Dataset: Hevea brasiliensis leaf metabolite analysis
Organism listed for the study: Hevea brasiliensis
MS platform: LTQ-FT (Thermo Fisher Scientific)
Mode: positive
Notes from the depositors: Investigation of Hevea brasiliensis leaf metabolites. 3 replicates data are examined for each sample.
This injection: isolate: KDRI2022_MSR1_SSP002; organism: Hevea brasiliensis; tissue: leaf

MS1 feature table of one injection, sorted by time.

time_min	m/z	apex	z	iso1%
52.63	553.262	1.1e4	3	68
52.63	736.383	1.1e4	2	62
52.63	801.903	1.1e4	2	62
52.63	821.362	9.0e3	2	94
52.63	203.096	7.7e3	3	49
52.63	304.630	6.9e3	2	47
52.63	579.271	6.8e3	1	23
52.63	270.133	6.7e3	-	-
52.63	1123.725	5.9e3	-	-
52.63	304.631	5.8e3	2	57
52.63	405.188	5.8e3	2	39
52.63	1217.556	5.3e3	1	58
52.74	539.608	6.0e3	-	-
52.78	405.455	8.8e3	-	-
52.78	304.645	8.8e3	-	-
52.82	405.196	1.6e4	2	40
52.82	821.894	9.6e3	-	-
52.82	203.092	5.7e3	3	22
52.86	610.275	3.3e4	1	19
52.86	304.634	2.6e4	-	-
52.86	305.142	1.5e4	-	-
52.86	405.447	1.3e4	-	-
52.86	308.001	1.2e4	-	-
52.86	405.205	1.2e4	2	46
52.86	1101.616	1.1e4	1	64
52.86	609.304	9.6e3	-	-
52.86	561.840	9.0e3	1	22
52.86	203.096	6.5e3	3	57
52.86	833.401	5.4e3	-	-
52.89	304.642	2.1e4	-	-
52.89	829.373	7.1e3	1	36
52.98	305.136	5.6e3	-	-
